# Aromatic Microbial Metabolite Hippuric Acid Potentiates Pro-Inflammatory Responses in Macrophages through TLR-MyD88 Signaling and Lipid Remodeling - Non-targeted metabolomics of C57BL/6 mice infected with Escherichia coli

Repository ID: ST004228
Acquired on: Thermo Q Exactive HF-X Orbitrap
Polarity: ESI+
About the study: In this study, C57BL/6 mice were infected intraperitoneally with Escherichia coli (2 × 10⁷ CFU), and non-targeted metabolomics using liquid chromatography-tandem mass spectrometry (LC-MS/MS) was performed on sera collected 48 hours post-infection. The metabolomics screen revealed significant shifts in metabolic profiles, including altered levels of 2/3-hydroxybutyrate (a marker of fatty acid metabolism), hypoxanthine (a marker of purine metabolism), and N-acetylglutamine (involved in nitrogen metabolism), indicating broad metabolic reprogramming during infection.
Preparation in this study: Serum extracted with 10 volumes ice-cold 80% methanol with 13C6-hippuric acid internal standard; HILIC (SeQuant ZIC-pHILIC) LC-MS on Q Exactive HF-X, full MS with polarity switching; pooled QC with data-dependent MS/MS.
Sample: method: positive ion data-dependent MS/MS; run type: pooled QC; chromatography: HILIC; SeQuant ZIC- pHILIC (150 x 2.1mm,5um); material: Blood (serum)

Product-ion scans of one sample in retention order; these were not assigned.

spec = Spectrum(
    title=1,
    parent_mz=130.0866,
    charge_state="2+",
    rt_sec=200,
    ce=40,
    peak_list=[(57.0702, 941), (70.0656, 439), (74.0967, 916), (84.0447, 733), (86.0600, 599), (92.8994, 275), (109.6986, 275), (112.0759, 407), (130.0864, 1000), (225.3987, 272)]
)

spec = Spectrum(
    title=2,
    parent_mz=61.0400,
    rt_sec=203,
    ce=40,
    peak_list=[(61.0400, 1000)]
)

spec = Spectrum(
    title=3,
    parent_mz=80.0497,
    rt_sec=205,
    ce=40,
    peak_list=[(53.0390, 16), (80.0497, 1000)]
)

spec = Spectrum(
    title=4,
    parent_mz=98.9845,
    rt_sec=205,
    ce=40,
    peak_list=[(98.9845, 1000), (99.0443, 56), (99.0557, 184), (99.0920, 79)]
)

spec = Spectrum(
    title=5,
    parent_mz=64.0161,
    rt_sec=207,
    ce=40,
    peak_list=[(60.5396, 1000)]
)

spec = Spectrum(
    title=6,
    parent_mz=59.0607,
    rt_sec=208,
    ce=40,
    peak_list=[(51.4056, 19), (59.0607, 1000)]
)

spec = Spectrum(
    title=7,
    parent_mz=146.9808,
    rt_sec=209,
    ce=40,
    peak_list=[(64.9276, 300), (91.0546, 287), (108.9065, 178), (119.0500, 176), (123.9645, 1000), (130.0294, 544)]
)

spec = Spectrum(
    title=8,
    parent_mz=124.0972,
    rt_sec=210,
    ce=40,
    peak_list=[(80.0496, 857), (81.0529, 1000), (83.0605, 758), (96.0449, 787), (107.0602, 440)]
)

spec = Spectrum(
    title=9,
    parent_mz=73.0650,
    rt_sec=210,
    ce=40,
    peak_list=[(55.0545, 94), (73.0650, 1000)]
)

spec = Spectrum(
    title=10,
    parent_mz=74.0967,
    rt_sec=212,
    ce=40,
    peak_list=[(74.0603, 124), (74.0966, 1000)]
)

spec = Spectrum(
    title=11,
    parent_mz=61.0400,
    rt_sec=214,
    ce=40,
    peak_list=[(50.8191, 17), (61.0400, 1000)]
)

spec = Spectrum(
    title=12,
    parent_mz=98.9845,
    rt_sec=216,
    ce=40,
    peak_list=[(81.0449, 24), (88.1117, 21), (98.9845, 1000)]
)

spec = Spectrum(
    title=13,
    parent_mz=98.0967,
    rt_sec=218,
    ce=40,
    peak_list=[(70.0654, 387), (98.0966, 1000)]
)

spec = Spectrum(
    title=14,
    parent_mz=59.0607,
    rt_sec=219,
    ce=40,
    peak_list=[(59.0495, 226), (59.0607, 1000)]
)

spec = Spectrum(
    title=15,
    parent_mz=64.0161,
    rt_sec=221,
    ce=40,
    peak_list=[(53.0050, 1000), (60.1146, 993)]
)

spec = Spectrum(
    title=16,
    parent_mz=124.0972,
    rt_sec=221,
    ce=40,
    peak_list=[(50.9403, 366), (80.0496, 929), (81.0529, 1000), (83.0603, 772), (96.0447, 825), (97.0482, 616)]
)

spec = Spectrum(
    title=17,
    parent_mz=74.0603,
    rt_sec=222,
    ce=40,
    peak_list=[(58.0656, 54), (74.0603, 1000)]
)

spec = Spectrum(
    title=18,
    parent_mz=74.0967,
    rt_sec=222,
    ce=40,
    peak_list=[(56.0498, 7), (74.0966, 1000)]
)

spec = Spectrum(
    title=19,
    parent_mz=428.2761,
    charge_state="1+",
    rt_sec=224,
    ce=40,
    peak_list=[(91.0579, 593), (119.8856, 391), (304.2279, 547), (359.0297, 1000)]
)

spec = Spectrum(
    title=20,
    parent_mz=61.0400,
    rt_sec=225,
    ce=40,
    peak_list=[(57.6069, 15), (61.0400, 1000)]
)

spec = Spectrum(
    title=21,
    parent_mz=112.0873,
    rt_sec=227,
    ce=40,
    peak_list=[(63.0148, 451), (70.0654, 869), (83.0025, 407), (95.0240, 609), (95.0610, 1000), (98.9683, 437), (112.0877, 789)]
)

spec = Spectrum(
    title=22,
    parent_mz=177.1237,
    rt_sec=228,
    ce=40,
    peak_list=[(65.0389, 22), (89.0597, 25), (91.0547, 20), (98.9844, 17), (121.0287, 96), (121.0397, 20), (149.0237, 1000), (154.0503, 84), (159.0807, 31), (177.1275, 33)]
)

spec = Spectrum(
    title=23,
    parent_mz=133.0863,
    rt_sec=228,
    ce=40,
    peak_list=[(71.9861, 239), (105.0702, 625), (106.0655, 1000), (109.8902, 231)]
)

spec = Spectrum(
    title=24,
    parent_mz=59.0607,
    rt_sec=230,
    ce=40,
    peak_list=[(59.0495, 274), (59.0607, 1000)]
)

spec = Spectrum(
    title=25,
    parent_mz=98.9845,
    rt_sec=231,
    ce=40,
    peak_list=[(58.0655, 18), (98.9845, 1000)]
)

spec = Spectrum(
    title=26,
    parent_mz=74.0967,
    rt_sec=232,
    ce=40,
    peak_list=[(56.0498, 6), (74.0967, 1000)]
)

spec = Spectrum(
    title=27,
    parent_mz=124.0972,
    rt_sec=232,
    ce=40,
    peak_list=[(80.0496, 718), (83.0606, 747), (83.9460, 539), (96.0445, 1000)]
)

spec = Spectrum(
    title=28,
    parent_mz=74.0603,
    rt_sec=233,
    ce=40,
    peak_list=[(74.0603, 127), (74.0966, 1000)]
)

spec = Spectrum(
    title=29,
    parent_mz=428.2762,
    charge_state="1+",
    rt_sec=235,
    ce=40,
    peak_list=[(66.9111, 747), (70.2587, 882), (78.2846, 755), (97.6412, 878), (158.2107, 735), (168.7574, 884), (187.8495, 1000)]
)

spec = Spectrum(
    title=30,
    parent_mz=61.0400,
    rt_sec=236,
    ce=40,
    peak_list=[(60.2975, 16), (61.0400, 1000)]
)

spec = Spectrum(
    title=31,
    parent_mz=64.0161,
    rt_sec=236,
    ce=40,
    peak_list=[(55.9461, 1000)]
)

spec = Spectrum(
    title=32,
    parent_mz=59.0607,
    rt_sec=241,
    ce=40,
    peak_list=[(55.6043, 15), (59.0607, 1000)]
)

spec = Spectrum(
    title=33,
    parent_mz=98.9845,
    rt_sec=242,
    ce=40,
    peak_list=[(98.9845, 1000), (99.0447, 51), (99.0555, 169), (99.0921, 50)]
)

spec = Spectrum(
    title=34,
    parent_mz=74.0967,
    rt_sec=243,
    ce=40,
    peak_list=[(59.0735, 6), (74.0966, 1000)]
)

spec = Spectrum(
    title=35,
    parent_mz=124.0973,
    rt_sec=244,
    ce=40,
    peak_list=[(67.0468, 516), (69.0276, 404), (80.0496, 746), (83.0604, 1000)]
)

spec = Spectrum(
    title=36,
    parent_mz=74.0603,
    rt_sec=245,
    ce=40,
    peak_list=[(59.0735, 38), (74.0603, 1000)]
)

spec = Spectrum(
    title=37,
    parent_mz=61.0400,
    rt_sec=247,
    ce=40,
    peak_list=[(55.4301, 16), (61.0400, 1000)]
)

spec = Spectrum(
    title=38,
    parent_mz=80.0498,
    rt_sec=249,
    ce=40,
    peak_list=[(53.0390, 20), (80.0497, 1000)]
)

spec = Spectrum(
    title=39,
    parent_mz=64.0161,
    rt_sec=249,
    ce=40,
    peak_list=[(50.8537, 824), (54.1930, 932), (55.1749, 784), (55.2723, 853), (56.4508, 1000), (57.0085, 950), (57.7064, 803), (59.4590, 967), (60.9018, 916), (61.7789, 811)]
)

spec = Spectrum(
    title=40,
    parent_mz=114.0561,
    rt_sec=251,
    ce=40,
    peak_list=[(62.0451, 146), (69.0699, 190), (86.0716, 1000)]
)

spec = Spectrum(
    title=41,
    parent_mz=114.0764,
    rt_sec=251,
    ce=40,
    peak_list=[(82.8983, 156), (86.0716, 1000)]
)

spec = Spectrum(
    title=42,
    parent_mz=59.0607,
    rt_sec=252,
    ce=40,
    peak_list=[(52.3262, 17), (59.0608, 1000)]
)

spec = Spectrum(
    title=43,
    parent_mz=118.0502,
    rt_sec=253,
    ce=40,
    peak_list=[(58.0655, 743), (59.0733, 1000), (68.0461, 55), (89.0013, 70)]
)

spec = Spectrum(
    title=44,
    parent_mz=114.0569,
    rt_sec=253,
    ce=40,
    peak_list=[(72.0448, 263), (79.0549, 182), (86.0716, 1000)]
)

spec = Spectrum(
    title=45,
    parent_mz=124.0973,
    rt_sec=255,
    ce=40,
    peak_list=[(55.0550, 766), (70.9038, 733), (83.0607, 1000), (96.0451, 821)]
)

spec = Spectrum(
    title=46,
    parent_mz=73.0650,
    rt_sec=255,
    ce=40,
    peak_list=[(73.0288, 65), (73.0650, 1000)]
)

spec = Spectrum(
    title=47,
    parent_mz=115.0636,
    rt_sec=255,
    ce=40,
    peak_list=[(86.0716, 444), (87.0748, 1000), (98.0605, 516)]
)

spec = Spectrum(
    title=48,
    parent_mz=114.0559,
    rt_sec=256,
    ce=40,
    peak_list=[(68.1649, 183), (76.5118, 178), (86.0716, 1000)]
)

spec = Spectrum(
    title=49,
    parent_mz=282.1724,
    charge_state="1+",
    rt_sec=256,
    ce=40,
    peak_list=[(55.0547, 1000), (61.8847, 535), (83.0860, 593), (83.9590, 577), (89.0602, 742), (95.0357, 581), (112.0872, 620), (134.0965, 804)]
)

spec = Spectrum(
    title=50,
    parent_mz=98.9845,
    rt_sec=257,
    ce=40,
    peak_list=[(71.0496, 31), (94.9238, 21), (98.9845, 1000)]
)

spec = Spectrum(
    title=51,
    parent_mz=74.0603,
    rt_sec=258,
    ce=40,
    peak_list=[(74.0603, 165), (74.0967, 1000)]
)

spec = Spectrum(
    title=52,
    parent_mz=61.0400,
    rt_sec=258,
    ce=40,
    peak_list=[(50.8641, 15), (51.0362, 14), (51.2483, 17), (51.9370, 14), (52.2707, 13), (53.8727, 16), (54.7411, 18), (56.1305, 16), (59.2418, 14), (61.0400, 1000)]
)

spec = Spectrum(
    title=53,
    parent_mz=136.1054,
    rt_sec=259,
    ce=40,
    peak_list=[(91.0547, 161), (91.9242, 147), (109.0109, 1000), (119.0347, 155)]
)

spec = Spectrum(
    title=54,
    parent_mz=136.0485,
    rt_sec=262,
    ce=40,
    peak_list=[(109.0109, 1000)]
)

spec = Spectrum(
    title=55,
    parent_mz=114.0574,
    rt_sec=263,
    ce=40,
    peak_list=[(56.3158, 150), (64.4190, 163), (86.0714, 1000), (92.3430, 165)]
)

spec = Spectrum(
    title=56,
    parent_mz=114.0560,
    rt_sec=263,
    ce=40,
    peak_list=[(86.0715, 1000), (94.5927, 205), (106.5785, 193)]
)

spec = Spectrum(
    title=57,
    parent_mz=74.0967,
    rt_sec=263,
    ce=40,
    peak_list=[(74.0602, 157), (74.0966, 1000)]
)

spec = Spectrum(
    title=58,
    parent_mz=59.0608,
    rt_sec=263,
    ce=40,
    peak_list=[(59.0496, 243), (59.0608, 1000)]
)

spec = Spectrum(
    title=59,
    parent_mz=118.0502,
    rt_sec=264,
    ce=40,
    peak_list=[(58.0655, 895), (59.0733, 1000), (95.0492, 95), (100.1115, 103)]
)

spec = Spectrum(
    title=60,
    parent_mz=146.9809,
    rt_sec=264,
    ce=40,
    peak_list=[(53.9737, 204), (90.9522, 174), (101.0300, 197), (120.0452, 307), (123.9652, 1000), (130.0296, 535), (138.9549, 205)]
)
